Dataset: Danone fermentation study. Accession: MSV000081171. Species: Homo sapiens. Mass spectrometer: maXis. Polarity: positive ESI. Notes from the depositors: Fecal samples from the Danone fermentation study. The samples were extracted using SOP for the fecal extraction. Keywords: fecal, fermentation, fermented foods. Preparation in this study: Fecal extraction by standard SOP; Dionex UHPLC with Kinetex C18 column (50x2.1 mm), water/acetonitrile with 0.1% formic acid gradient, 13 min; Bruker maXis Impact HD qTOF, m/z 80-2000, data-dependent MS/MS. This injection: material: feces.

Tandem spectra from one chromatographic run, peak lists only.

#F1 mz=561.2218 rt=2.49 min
167.0708 | 3 / 195.0340 | 5 / 213.0439 | 19 / 231.0532 | 31 / 232.0616 | 3 / 249.0659 | 37 / 337.1050 | 4 / 385.1620 | 2 / 387.1331 | 100 / 388.1361 | 21 / 389.1402 | 4 / 391.1219 | 2 / 405.1370 | 6

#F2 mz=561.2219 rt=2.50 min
124.0380 | 10 / 151.0408 | 13 / 164.1395 | 8 / 167.0706 | 15 / 178.1310 | 8 / 213.0468 | 28 / 231.0549 | 88 / 232.0567 | 10 / 233.0798 | 10 / 241.0803 | 9 / 249.0680 | 42 / 251.0887 | 15 / 263.1345 | 9 / 311.1496 | 12 / 315.0904 | 13 / 323.1343 | 10 / 337.0677 | 8 / 337.1034 | 77 / 364.1552 | 8 / 365.0703 | 10 / 383.0972 | 8 / 383.1706 | 13 / 385.1619 | 17 / 386.2407 | 8 / 387.1352 | 100 / 388.1371 | 32 / 389.0898 | 13 / 406.1216 | 18 / 407.1500 | 8 / 414.8742 | 10 / 420.1135 | 9 / 423.1252 | 8 / 445.1053 | 8 / 462.1757 | 8 / 519.7910 | 11 / 559.2979 | 10

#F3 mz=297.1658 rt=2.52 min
81.0574 | 5 / 95.0445 | 5 / 96.0413 | 4 / 100.9869 | 5 / 102.9739 | 4 / 116.0809 | 9 / 121.0648 | 4 / 121.1004 | 6 / 123.0782 | 5 / 124.1180 | 7 / 147.0811 | 4 / 150.0407 | 7 / 153.0897 | 5 / 161.0614 | 7 / 161.0893 | 5 / 165.1299 | 5 / 189.0467 | 5 / 192.0638 | 5 / 199.0808 | 5 / 209.1217 | 12 / 213.1115 | 6 / 218.0812 | 6 / 221.1111 | 6 / 228.9133 | 5 / 237.1195 | 13 / 253.0636 | 5 / 258.0572 | 6 / 265.0880 | 6 / 268.0016 | 5 / 276.0878 | 5 / 279.1558 | 12 / 279.1865 | 6 / 280.1617 | 9 / 291.1095 | 5 / 295.2495 | 7 / 297.1667 | 100

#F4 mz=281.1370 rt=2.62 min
84.9524 | 2 / 95.0878 | 4 / 102.0787 | 3 / 105.0340 | 3 / 116.0596 | 2 / 120.0857 | 2 / 128.0682 | 2 / 139.0397 | 3 / 139.0728 | 2 / 144.0793 | 2 / 155.0677 | 2 / 156.1026 | 3 / 157.0626 | 3 / 165.0855 | 7 / 167.1435 | 2 / 175.1163 | 3 / 177.0545 | 2 / 181.0831 | 2 / 182.9986 | 2 / 185.0450 | 2 / 192.9429 | 2 / 200.0639 | 2 / 216.0952 | 2 / 218.1192 | 2 / 218.1499 | 2 / 220.1062 | 2 / 223.0609 | 2 / 223.0978 | 3 / 237.0919 | 2 / 246.1268 | 3 / 247.1407 | 3 / 263.1538 | 3 / 264.1309 | 3 / 265.1430 | 3 / 279.1404 | 3 / 281.1357 | 100

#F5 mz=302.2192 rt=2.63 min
85.0501 | 8 / 113.0802 | 23 / 115.9704 | 2 / 130.1083 | 100 / 131.1125 | 6 / 141.0879 | 4 / 172.1349 | 10 / 188.0757 | 2 / 190.1147 | 2 / 195.1405 | 2 / 204.0537 | 2 / 222.1182 | 3 / 267.1642 | 2 / 281.0911 | 2 / 284.2043 | 10 / 285.2148 | 4 / 302.2198 | 33

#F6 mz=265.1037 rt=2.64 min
84.0789 | 7 / 90.9190 | 6 / 107.0864 | 5 / 115.8995 | 5 / 134.0674 | 5 / 149.0617 | 5 / 152.9898 | 5 / 155.0360 | 5 / 157.0693 | 6 / 159.1188 | 9 / 163.0405 | 5 / 172.0506 | 5 / 181.0571 | 6 / 187.0789 | 17 / 189.0900 | 5 / 194.0354 | 5 / 194.0636 | 10 / 205.0779 | 6 / 207.0776 | 6 / 208.0848 | 7 / 213.0968 | 5 / 219.0963 | 9 / 221.1174 | 6 / 223.0719 | 5 / 227.0633 | 11 / 229.0717 | 5 / 237.1296 | 6 / 247.0263 | 5 / 247.2041 | 6 / 248.0694 | 5 / 248.1461 | 5 / 249.1142 | 28 / 255.1346 | 11 / 261.0331 | 5 / 263.1332 | 5 / 265.1053 | 100

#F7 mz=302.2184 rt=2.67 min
88.0873 | 8 / 93.0692 | 7 / 107.0807 | 7 / 113.0813 | 45 / 113.1287 | 8 / 122.1000 | 8 / 127.0785 | 16 / 130.1098 | 100 / 133.1049 | 15 / 139.0453 | 9 / 154.1209 | 7 / 164.0668 | 8 / 167.1013 | 9 / 171.1108 | 10 / 172.1405 | 10 / 179.1079 | 8 / 186.0750 | 7 / 195.1041 | 12 / 203.0728 | 8 / 208.0881 | 7 / 209.0602 | 8 / 219.0145 | 7 / 219.1448 | 11 / 232.1051 | 7 / 237.0351 | 10 / 238.1449 | 8 / 239.1545 | 9 / 265.1467 | 10 / 270.1375 | 7 / 284.2051 | 12 / 291.1257 | 7 / 293.1334 | 7 / 297.1028 | 8 / 300.1156 | 8 / 300.1764 | 13 / 302.2167 | 68

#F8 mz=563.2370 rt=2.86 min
153.0224 | 2 / 171.0378 | 2 / 181.0531 | 2 / 209.0508 | 7 / 227.0611 | 24 / 228.0601 | 2 / 245.0699 | 45 / 246.0732 | 4 / 261.0414 | 2 / 263.0820 | 36 / 264.0820 | 7 / 267.1559 | 6 / 285.1324 | 4 / 299.1219 | 2 / 301.0959 | 31 / 302.1012 | 4 / 305.1347 | 3 / 319.1055 | 93 / 320.1111 | 8 / 321.1166 | 3 / 323.0938 | 2 / 337.1088 | 3 / 563.2368 | 100

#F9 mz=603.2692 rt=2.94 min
209.0485 | 5 / 227.0597 | 16 / 245.0702 | 35 / 246.0727 | 3 / 263.0809 | 42 / 264.0852 | 4 / 281.0887 | 3 / 415.1642 | 100 / 416.1684 | 21 / 417.1679 | 4 / 433.1755 | 5

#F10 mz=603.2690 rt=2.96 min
209.0477 | 4 / 227.0596 | 16 / 245.0702 | 33 / 246.0722 | 3 / 263.0804 | 39 / 264.0836 | 4 / 415.1641 | 100 / 416.1678 | 19 / 417.1666 | 4 / 433.1735 | 4

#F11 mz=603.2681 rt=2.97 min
209.0489 | 4 / 227.0602 | 21 / 245.0709 | 33 / 246.0736 | 6 / 263.0820 | 49 / 264.0828 | 4 / 337.1064 | 3 / 415.1653 | 100 / 416.1671 | 20 / 417.1674 | 5 / 433.1730 | 3

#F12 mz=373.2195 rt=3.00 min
83.0867 | 3 / 89.0586 | 11 / 95.0855 | 4 / 109.1035 | 6 / 119.0873 | 8 / 120.9117 | 3 / 121.1003 | 4 / 123.0823 | 4 / 133.0876 | 6 / 135.1168 | 17 / 137.0937 | 7 / 144.0753 | 6 / 149.0593 | 10 / 149.1354 | 8 / 151.1504 | 10 / 161.1341 | 4 / 166.0935 | 7 / 170.0626 | 5 / 175.1450 | 7 / 191.1446 | 5 / 193.1602 | 15 / 194.1609 | 3 / 209.1536 | 35 / 210.1579 | 5 / 211.1705 | 100 / 212.1716 | 8 / 232.1309 | 4 / 240.0958 | 3 / 253.0801 | 3 / 263.0764 | 4 / 275.0644 | 3 / 278.1501 | 4 / 283.1726 | 3 / 285.1134 | 3 / 301.1345 | 3 / 366.1733 | 3

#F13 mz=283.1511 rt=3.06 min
83.0506 | 3 / 99.0812 | 2 / 101.0561 | 4 / 111.0581 | 2 / 131.0530 | 2 / 131.0808 | 2 / 135.0812 | 2 / 157.0619 | 2 / 160.1245 | 2 / 163.1101 | 4 / 165.0972 | 2 / 170.0472 | 2 / 170.1549 | 3 / 177.0193 | 3 / 177.1376 | 2 / 181.1044 | 2 / 183.0644 | 2 / 192.0073 | 2 / 193.1281 | 3 / 203.0699 | 2 / 206.1686 | 7 / 208.0264 | 2 / 220.0402 | 2 / 221.0831 | 2 / 225.1463 | 4 / 227.1230 | 2 / 230.0813 | 2 / 234.1562 | 2 / 242.0223 | 3 / 252.1709 | 8 / 253.0533 | 2 / 253.1751 | 2 / 268.1152 | 2 / 279.0525 | 2 / 281.1816 | 3 / 283.1516 | 100

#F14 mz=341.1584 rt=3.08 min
86.0613 | 6 / 105.0356 | 19 / 115.0768 | 5 / 123.9845 | 6 / 125.0965 | 10 / 129.0731 | 7 / 139.0004 | 6 / 155.0402 | 12 / 161.0935 | 5 / 163.0498 | 7 / 163.0760 | 100 / 164.0758 | 5 / 169.0517 | 30 / 170.0575 | 38 / 171.0657 | 13 / 177.0902 | 8 / 181.0489 | 6 / 185.0971 | 10 / 194.0864 | 6 / 197.0359 | 6 / 199.0572 | 7 / 199.0712 | 7 / 218.0902 | 5 / 233.1248 | 6 / 238.0845 | 5 / 263.0851 | 6 / 289.0781 | 8 / 317.1402 | 5 / 320.1054 | 10 / 324.1818 | 6 / 325.0150 | 7 / 339.1078 | 12 / 339.1448 | 5 / 339.1771 | 19 / 339.2231 | 11 / 341.1562 | 52

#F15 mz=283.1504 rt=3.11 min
98.0975 | 6 / 105.0361 | 14 / 107.0922 | 5 / 115.0787 | 6 / 119.0837 | 9 / 123.0844 | 4 / 124.0852 | 5 / 127.1163 | 5 / 135.0428 | 4 / 150.0880 | 4 / 151.0506 | 5 / 167.1377 | 5 / 177.0520 | 4 / 191.1086 | 4 / 196.8985 | 5 / 197.0069 | 6 / 199.0952 | 4 / 207.1429 | 4 / 207.1618 | 4 / 209.0978 | 4 / 215.0216 | 14 / 216.0342 | 4 / 218.0722 | 5 / 223.0781 | 4 / 224.0972 | 6 / 230.0696 | 4 / 236.0355 | 4 / 240.2734 | 5 / 249.1436 | 4 / 252.0768 | 6 / 252.1768 | 4 / 253.0869 | 5 / 257.0723 | 5 / 269.0659 | 5 / 281.1545 | 7 / 283.1512 | 100

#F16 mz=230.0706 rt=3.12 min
77.0354 | 1 / 78.0404 | 1 / 95.0489 | 1 / 95.0984 | 1 / 105.0335 | 46 / 106.0368 | 10 / 124.9944 | 1 / 145.0185 | 7 / 147.9883 | 1 / 149.0606 | 20 / 150.0631 | 19 / 151.0675 | 2 / 160.9921 | 5 / 162.0986 | 1 / 163.0282 | 8 / 171.1851 | 1 / 179.0030 | 20 / 180.0036 | 1 / 181.0384 | 6 / 197.0137 | 25 / 198.0138 | 3 / 201.0082 | 1 / 207.0556 | 4 / 211.0964 | 1 / 212.0967 | 3 / 215.0226 | 32 / 216.0268 | 3 / 225.0646 | 4 / 230.0704 | 100

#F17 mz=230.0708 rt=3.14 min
77.0362 | 2 / 95.0528 | 1 / 100.9917 | 1 / 105.0334 | 53 / 106.0362 | 8 / 117.0048 | 1 / 119.0003 | 2 / 137.0112 | 1 / 145.0143 | 2 / 149.0590 | 20 / 150.0639 | 17 / 150.1119 | 1 / 160.9919 | 10 / 163.0283 | 8 / 177.0464 | 2 / 178.0590 | 1 / 179.0024 | 21 / 180.0084 | 1 / 181.0360 | 7 / 197.0131 | 25 / 207.0578 | 4 / 211.1002 | 1 / 212.0989 | 7 / 215.0227 | 35 / 216.0261 | 2 / 225.0624 | 7 / 230.0713 | 100

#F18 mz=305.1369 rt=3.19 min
81.0666 | 5 / 113.0606 | 5 / 113.0886 | 6 / 120.0817 | 6 / 129.0685 | 7 / 145.0992 | 6 / 153.0917 | 6 / 153.1248 | 8 / 161.0595 | 7 / 163.1109 | 5 / 176.1000 | 9 / 177.0173 | 5 / 181.0452 | 5 / 183.1350 | 5 / 185.0920 | 7 / 191.1039 | 9 / 203.0602 | 8 / 204.0341 | 7 / 209.1091 | 12 / 215.0291 | 8 / 227.1321 | 13 / 229.0163 | 7 / 233.1623 | 7 / 235.0813 | 5 / 245.0957 | 6 / 247.0880 | 6 / 248.0971 | 6 / 249.0606 | 7 / 277.1533 | 6 / 287.1297 | 6 / 288.1122 | 7 / 293.1184 | 8 / 301.1660 | 6 / 303.1239 | 30 / 303.1849 | 8 / 305.1358 | 100

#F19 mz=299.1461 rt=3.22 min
85.0715 | 4 / 105.0346 | 5 / 106.0344 | 5 / 129.0530 | 5 / 132.0373 | 7 / 137.0674 | 5 / 148.0409 | 4 / 155.0510 | 4 / 155.1387 | 4 / 166.1044 | 5 / 168.0743 | 5 / 181.0600 | 5 / 187.1145 | 8 / 192.0885 | 4 / 193.0485 | 5 / 207.1034 | 5 / 217.0726 | 5 / 223.1288 | 14 / 227.1339 | 5 / 229.0735 | 5 / 230.1165 | 7 / 233.0956 | 9 / 247.0902 | 6 / 249.1462 | 8 / 252.1117 | 5 / 263.3156 | 5 / 272.1717 | 5 / 278.0482 | 5 / 279.1346 | 20 / 281.1498 | 6 / 283.1450 | 6 / 287.1006 | 4 / 289.0639 | 5 / 297.1395 | 11 / 297.1768 | 7 / 299.1458 | 100

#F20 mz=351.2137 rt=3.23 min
89.0583 | 2 / 97.1020 | 2 / 131.0864 | 1 / 137.0589 | 1 / 145.1036 | 2 / 159.0756 | 2 / 167.0729 | 1 / 177.1362 | 1 / 192.0892 | 1 / 195.0951 | 2 / 196.1009 | 2 / 216.0820 | 1 / 223.0911 | 1 / 227.0806 | 1 / 227.1455 | 1 / 229.0750 | 1 / 235.0994 | 2 / 263.1080 | 2 / 271.0879 | 2 / 289.1022 | 2 / 289.2249 | 3 / 291.0958 | 1 / 291.1807 | 2 / 293.1277 | 2 / 294.1522 | 2 / 305.1775 | 1 / 313.0797 | 1 / 317.2237 | 3 / 333.2039 | 3 / 334.2068 | 3 / 335.1897 | 3 / 335.2354 | 3 / 343.2114 | 1 / 349.1660 | 9 / 349.2060 | 4 / 351.2146 | 100

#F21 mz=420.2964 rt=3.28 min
93.0721 | 4 / 136.1142 | 4 / 142.1210 | 6 / 160.1315 | 9 / 165.0931 | 4 / 167.0447 | 4 / 167.0663 | 4 / 169.1048 | 4 / 172.0636 | 4 / 177.0612 | 4 / 194.8120 | 5 / 196.1341 | 8 / 210.0683 | 4 / 223.0930 | 4 / 227.1294 | 4 / 229.1433 | 9 / 235.1280 | 4 / 245.1366 | 4 / 248.0988 | 4 / 253.1429 | 6 / 269.1248 | 4 / 279.1107 | 4 / 283.0894 | 4 / 283.1418 | 4 / 285.1801 | 9 / 286.1725 | 4 / 289.1462 | 6 / 344.1759 | 5 / 375.2160 | 4 / 379.0591 | 4 / 384.2269 | 4 / 402.3051 | 7 / 404.1031 | 5 / 417.7430 | 4 / 418.2838 | 5 / 420.2939 | 100

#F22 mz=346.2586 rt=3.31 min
83.0858 | 16 / 98.9040 | 9 / 105.0345 | 18 / 109.0993 | 8 / 111.0843 | 14 / 125.0951 | 13 / 127.0751 | 16 / 130.1200 | 39 / 132.0909 | 8 / 138.0934 | 8 / 140.1378 | 13 / 143.1094 | 8 / 160.1354 | 35 / 164.0795 | 25 / 165.0836 | 15 / 172.0955 | 9 / 193.1168 | 10 / 198.1438 | 10 / 203.1239 | 11 / 207.1459 | 9 / 211.1360 | 26 / 215.0291 | 8 / 225.0699 | 11 / 226.1476 | 19 / 251.0514 | 15 / 255.1070 | 10 / 278.1110 | 10 / 293.2120 | 21 / 299.0930 | 9 / 303.1306 | 13 / 327.1720 | 9 / 328.2545 | 11 / 337.1542 | 9 / 344.1401 | 9 / 344.2331 | 9 / 346.2614 | 100

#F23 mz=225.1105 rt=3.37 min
81.0284 | 6 / 83.0474 | 7 / 83.0838 | 8 / 91.0550 | 7 / 105.0705 | 12 / 112.9903 | 8 / 115.0579 | 7 / 119.0885 | 12 / 121.0216 | 6 / 121.0631 | 6 / 127.0716 | 6 / 131.0860 | 6 / 133.1016 | 13 / 137.0943 | 12 / 139.0480 | 9 / 143.1074 | 10 / 151.1169 | 16 / 156.0761 | 6 / 160.0780 | 6 / 161.9694 | 7 / 163.1114 | 6 / 165.0951 | 6 / 165.1352 | 8 / 176.0365 | 8 / 179.0911 | 5 / 182.0910 | 9 / 185.0555 | 12 / 189.0978 | 9 / 197.1176 | 15 / 207.1025 | 14 / 207.1335 | 6 / 207.1843 | 6 / 208.0924 | 6 / 209.1617 | 13 / 222.1498 | 7 / 225.1080 | 100

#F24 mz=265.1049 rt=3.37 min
79.0559 | 26 / 85.0650 | 33 / 107.0848 | 22 / 108.0908 | 27 / 119.0685 | 25 / 123.0412 | 22 / 125.0556 | 53 / 125.0952 | 37 / 133.0911 | 22 / 139.0733 | 24 / 150.9869 | 26 / 152.0191 | 43 / 159.0840 | 35 / 162.0785 | 33 / 163.0798 | 25 / 163.1147 | 44 / 165.1269 | 24 / 169.0899 | 42 / 169.1171 | 24 / 171.0561 | 28 / 178.1575 | 35 / 187.0623 | 75 / 195.0986 | 26 / 204.1135 | 31 / 206.0976 | 43 / 207.1398 | 33 / 208.1352 | 22 / 221.0522 | 31 / 223.0719 | 26 / 225.1103 | 21 / 247.1296 | 35 / 252.1289 | 28 / 253.1164 | 27 / 259.0910 | 29 / 263.1467 | 33 / 265.1038 | 100

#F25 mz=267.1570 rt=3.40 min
99.0464 | 10 / 109.0486 | 7 / 123.0409 | 7 / 124.0477 | 9 / 125.0559 | 6 / 128.9626 | 6 / 137.0725 | 8 / 143.0844 | 8 / 149.0570 | 6 / 151.0733 | 8 / 160.0468 | 9 / 165.0849 | 7 / 172.0735 | 10 / 173.0439 | 10 / 176.0623 | 6 / 177.0888 | 6 / 181.0698 | 10 / 183.0992 | 7 / 185.1187 | 11 / 189.0443 | 6 / 189.1659 | 8 / 197.0067 | 14 / 207.1359 | 8 / 209.1153 | 23 / 215.0161 | 6 / 217.0581 | 7 / 231.0871 | 7 / 233.1537 | 9 / 235.1372 | 7 / 243.1213 | 11 / 245.1044 | 10 / 247.0155 | 9 / 249.1138 | 8 / 249.1497 | 7 / 261.0990 | 6 / 267.1589 | 100

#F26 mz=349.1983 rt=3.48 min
89.0580 | 5 / 109.1041 | 5 / 131.0844 | 8 / 151.1074 | 8 / 153.0897 | 6 / 155.1013 | 6 / 159.1169 | 5 / 171.0982 | 6 / 177.0711 | 6 / 181.1015 | 5 / 200.0878 | 6 / 203.1060 | 5 / 209.0849 | 7 / 221.1391 | 5 / 226.0597 | 6 / 236.0822 | 5 / 239.1247 | 5 / 242.1459 | 5 / 249.0511 | 5 / 251.0902 | 8 / 255.1202 | 5 / 261.1480 | 6 / 262.1804 | 6 / 263.1671 | 5 / 266.1089 | 6 / 293.2028 | 5 / 301.0951 | 6 / 303.1421 | 12 / 313.1612 | 10 / 314.0670 | 7 / 315.1355 | 5 / 315.2015 | 5 / 320.2142 | 5 / 347.1809 | 8 / 347.2659 | 9 / 349.1992 | 100

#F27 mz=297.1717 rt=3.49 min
83.0832 | 11 / 96.0746 | 9 / 107.0466 | 12 / 110.0595 | 15 / 123.0461 | 12 / 124.0783 | 42 / 126.0906 | 66 / 152.0654 | 10 / 156.1005 | 11 / 157.1026 | 21 / 165.0730 | 18 / 167.0889 | 11 / 175.1169 | 12 / 179.0956 | 10 / 181.0737 | 10 / 183.0604 | 11 / 183.1023 | 15 / 195.1135 | 11 / 196.1003 | 14 / 197.0571 | 34 / 199.0674 | 29 / 203.0038 | 10 / 207.0782 | 11 / 211.0780 | 100 / 211.1240 | 20 / 224.1355 | 16 / 225.0856 | 24 / 225.1381 | 17 / 240.1603 | 13 / 252.1606 | 13 / 263.1370 | 15 / 269.1355 | 19 / 279.1226 | 18 / 281.1519 | 91 / 285.1619 | 36 / 286.1671 | 13

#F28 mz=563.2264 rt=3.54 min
149.0595 | 3 / 248.9041 | 3 / 249.1073 | 21 / 249.1444 | 3 / 250.1146 | 2 / 335.1864 | 5 / 337.1051 | 100 / 337.2020 | 5 / 338.1099 | 21 / 356.0886 | 2 / 377.1712 | 3 / 437.2109 | 3 / 561.2874 | 4

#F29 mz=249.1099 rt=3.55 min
81.0314 | 8 / 84.9590 | 4 / 85.0648 | 8 / 107.0692 | 6 / 171.0246 | 5 / 173.0126 | 6 / 174.1002 | 5 / 175.0718 | 4 / 180.9928 | 6 / 185.0635 | 6 / 196.9861 | 6 / 198.9656 | 5 / 205.1347 | 6 / 215.0212 | 4 / 229.0434 | 5 / 230.1268 | 6 / 233.1733 | 4 / 249.1077 | 100

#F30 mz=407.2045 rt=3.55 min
83.0848 | 5 / 119.0844 | 9 / 133.1071 | 7 / 137.0600 | 7 / 145.1065 | 8 / 155.0616 | 11 / 163.1101 | 5 / 177.0687 | 5 / 183.0975 | 8 / 185.0832 | 6 / 185.1006 | 7 / 197.1182 | 5 / 202.1644 | 7 / 217.1047 | 6 / 218.1457 | 6 / 227.1343 | 6 / 229.1237 | 5 / 245.1437 | 12 / 249.0898 | 6 / 249.1365 | 5 / 251.0922 | 7 / 251.1364 | 12 / 252.1291 | 9 / 265.1510 | 11 / 297.1801 | 6 / 303.3082 | 7 / 307.0875 | 5 / 351.1881 | 6 / 373.1885 | 7 / 382.1591 | 5 / 387.7486 | 6 / 403.1318 | 6 / 405.1905 | 17 / 405.2408 | 18 / 405.4601 | 7 / 407.2061 | 100

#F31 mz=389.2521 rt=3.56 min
83.0476 | 3 / 120.0883 | 3 / 125.0959 | 6 / 149.0224 | 5 / 165.0887 | 4 / 172.1108 | 2 / 179.0074 | 2 / 189.1055 | 3 / 189.1607 | 2 / 213.1113 | 4 / 215.0276 | 3 / 219.0962 | 3 / 227.1271 | 5 / 237.0840 | 2 / 245.1366 | 4 / 263.7240 | 3 / 273.0883 | 3 / 277.1774 | 4 / 279.7773 | 2 / 283.0622 | 3 / 291.0992 | 3 / 305.0780 | 5 / 319.1023 | 2 / 333.1710 | 3 / 337.1063 | 4 / 339.1268 | 3 / 348.0852 | 3 / 351.1181 | 3 / 352.2482 | 2 / 353.2371 | 3 / 370.1365 | 4 / 371.1503 | 4 / 373.1812 | 6 / 387.2179 | 3 / 387.2451 | 3 / 389.2516 | 100

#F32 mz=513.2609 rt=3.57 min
122.0625 | 10 / 123.0446 | 15 / 139.0325 | 11 / 167.1027 | 9 / 169.1067 | 10 / 181.0847 | 9 / 194.0762 | 13 / 197.0049 | 12 / 199.1559 | 9 / 209.0069 | 10 / 219.1477 | 10 / 224.1774 | 9 / 226.1200 | 9 / 226.1456 | 10 / 253.0345 | 8 / 257.0788 | 8 / 284.9932 | 9 / 290.1766 | 9 / 337.1034 | 9 / 350.2336 | 9 / 353.2284 | 11 / 367.0347 | 12 / 388.1813 | 74 / 389.1798 | 41 / 395.0813 | 10 / 395.2007 | 12 / 416.1105 | 12 / 416.6637 | 11 / 424.9927 | 9 / 468.1655 | 13 / 471.1635 | 10 / 506.2368 | 9 / 510.1615 | 9 / 511.2043 | 34 / 511.2645 | 34 / 513.2607 | 100

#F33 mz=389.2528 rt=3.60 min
81.0701 | 9 / 83.0523 | 3 / 93.0685 | 4 / 102.0888 | 3 / 109.0669 | 4 / 121.0814 | 4 / 123.0462 | 4 / 149.0697 | 4 / 155.1064 | 6 / 156.1041 | 7 / 161.0183 | 4 / 161.0627 | 5 / 165.0689 | 4 / 167.0735 | 6 / 200.1037 | 4 / 201.0973 | 4 / 206.1637 | 5 / 208.1115 | 4 / 209.1190 | 5 / 217.0823 | 43 / 229.1083 | 4 / 231.1439 | 4 / 235.0957 | 5 / 250.0656 | 4 / 260.1173 | 4 / 277.0854 | 4 / 296.2881 | 4 / 303.1570 | 6 / 343.0705 | 5 / 352.1960 | 9 / 369.1331 | 5 / 371.2697 | 5 / 373.2320 | 4 / 373.2797 | 4 / 387.2371 | 10 / 389.2533 | 100

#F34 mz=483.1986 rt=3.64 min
99.0496 | 4 / 123.0431 | 3 / 125.0935 | 6 / 127.1118 | 3 / 145.0992 | 3 / 147.0833 | 4 / 184.1349 | 5 / 214.1198 | 4 / 219.1467 | 4 / 222.9401 | 3 / 227.0576 | 6 / 253.1322 | 3 / 265.1024 | 3 / 270.0741 | 5 / 270.1801 | 3 / 273.1550 | 3 / 295.1208 | 3 / 325.6547 | 5 / 331.1864 | 5 / 331.6754 | 3 / 337.0985 | 6 / 340.2165 | 4 / 341.1454 | 3 / 349.1551 | 4 / 349.2076 | 4 / 385.1790 | 6 / 392.2524 | 4 / 404.8536 | 4 / 427.1095 | 4 / 465.2479 | 4 / 466.3000 | 3 / 467.2600 | 4 / 480.1917 | 3 / 481.2163 | 5 / 481.2774 | 14 / 483.2011 | 100

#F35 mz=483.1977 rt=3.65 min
123.1138 | 8 / 133.0967 | 9 / 135.0870 | 6 / 137.0598 | 7 / 140.0693 | 6 / 146.0360 | 6 / 165.1275 | 6 / 181.0540 | 5 / 190.1292 | 6 / 207.1311 | 6 / 212.9006 | 6 / 233.0798 | 6 / 241.0379 | 8 / 257.0708 | 6 / 278.1177 | 6 / 279.1645 | 5 / 282.1577 | 8 / 289.1530 | 9 / 302.1718 | 6 / 329.1213 | 6 / 358.0436 | 6 / 359.1630 | 7 / 366.1164 | 8 / 371.1475 | 6 / 375.1287 | 6 / 386.2066 | 6 / 387.2041 | 9 / 399.1684 | 6 / 421.2416 | 7 / 463.2209 | 5 / 480.2744 | 9 / 480.3197 | 7 / 481.1838 | 7 / 481.2420 | 9 / 481.2843 | 16 / 483.1989 | 100

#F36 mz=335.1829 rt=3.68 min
99.0452 | 2 / 105.0365 | 2 / 105.0714 | 2 / 120.0787 | 2 / 121.0880 | 2 / 123.0815 | 3 / 127.0514 | 2 / 149.0590 | 16 / 150.0639 | 7 / 154.0639 | 2 / 160.9914 | 2 / 165.1367 | 2 / 169.0887 | 3 / 175.0750 | 2 / 177.0514 | 2 / 192.1002 | 2 / 195.1053 | 2 / 210.1354 | 2 / 219.1630 | 2 / 228.1213 | 2 / 229.0692 | 2 / 233.1148 | 2 / 245.1580 | 2 / 251.1379 | 3 / 271.0581 | 2 / 272.1660 | 2 / 295.2461 | 2 / 298.2074 | 2 / 303.1168 | 3 / 317.1507 | 2 / 318.1507 | 2 / 325.2137 | 2 / 328.8809 | 2 / 333.1671 | 8 / 333.2198 | 4 / 335.1809 | 100

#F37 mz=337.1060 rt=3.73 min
85.0934 | 1 / 122.0345 | 1 / 125.0946 | 1 / 145.1003 | 1 / 147.1269 | 1 / 149.0629 | 1 / 158.1023 | 1 / 167.0706 | 1 / 172.9498 | 1 / 181.9620 | 1 / 193.1513 | 1 / 195.0598 | 1 / 205.0334 | 1 / 206.2537 | 1 / 210.9062 | 1 / 214.1290 | 1 / 226.0634 | 1 / 232.0502 | 1 / 234.1210 | 1 / 258.0434 | 1 / 267.1203 | 1 / 268.1104 | 1 / 277.1535 | 1 / 277.1929 | 1 / 278.1054 | 1 / 285.1481 | 1 / 287.1243 | 1 / 295.1268 | 1 / 314.0164 | 1 / 317.2069 | 1 / 320.2459 | 1 / 321.1121 | 1 / 321.1645 | 1 / 326.6738 | 1 / 335.1842 | 15 / 337.1045 | 100

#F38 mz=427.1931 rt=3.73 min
101.0619 | 4 / 113.0611 | 4 / 114.0669 | 5 / 123.0757 | 3 / 135.0818 | 3 / 135.1203 | 4 / 143.1058 | 6 / 154.1178 | 4 / 160.0033 | 4 / 161.0957 | 5 / 164.0599 | 3 / 173.1313 | 3 / 176.1020 | 3 / 179.1792 | 4 / 180.1032 | 4 / 183.0983 | 6 / 191.1447 | 3 / 199.1002 | 4 / 207.1347 | 3 / 209.0798 | 9 / 209.1222 | 3 / 225.1088 | 4 / 239.0870 | 4 / 276.0954 | 3 / 291.1100 | 3 / 328.2367 | 3 / 375.1133 | 4 / 383.1125 | 4 / 395.2465 | 3 / 408.2768 | 3 / 409.2101 | 6 / 411.2318 | 3 / 424.2506 | 3 / 425.2180 | 52 / 425.2558 | 12 / 427.1913 | 100

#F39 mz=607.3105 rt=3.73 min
81.0357 | 16 / 85.0332 | 15 / 107.0467 | 18 / 127.0387 | 37 / 145.0496 | 100 / 163.0595 | 36 / 166.0925 | 11 / 167.1105 | 18 / 180.1037 | 32 / 181.1060 | 11 / 205.0702 | 13 / 214.0834 | 11 / 247.0830 | 28 / 265.0826 | 15 / 293.1703 | 16 / 301.1581 | 37 / 303.1397 | 23 / 303.1700 | 77 / 304.1760 | 29 / 307.1022 | 25 / 317.1526 | 22 / 318.1520 | 16 / 335.1787 | 16 / 337.1007 | 17 / 365.1431 | 21 / 386.1831 | 11 / 407.1825 | 13 / 412.9040 | 11 / 418.0961 | 11 / 429.9263 | 12 / 546.3129 | 12 / 587.2841 | 13 / 591.1966 | 16 / 605.3040 | 25 / 605.3566 | 12 / 607.3177 | 54

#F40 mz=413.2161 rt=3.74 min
97.1012 | 6 / 99.0469 | 4 / 111.0783 | 4 / 125.0972 | 12 / 131.0491 | 4 / 137.0502 | 4 / 139.1138 | 4 / 140.1152 | 4 / 149.0617 | 5 / 155.0523 | 4 / 165.1367 | 6 / 167.0758 | 5 / 171.1031 | 4 / 176.1487 | 4 / 187.0415 | 5 / 217.1410 | 6 / 221.0391 | 4 / 223.0657 | 4 / 227.1604 | 4 / 238.1432 | 4 / 245.1263 | 4 / 249.0500 | 5 / 256.1632 | 6 / 261.1456 | 4 / 295.1306 | 4 / 297.0826 | 4 / 317.1936 | 8 / 343.0424 | 4 / 359.1451 | 4 / 377.2564 | 5 / 379.1629 | 6 / 381.2484 | 8 / 403.0797 | 4 / 411.1649 | 4 / 411.2036 | 8 / 413.2142 | 100
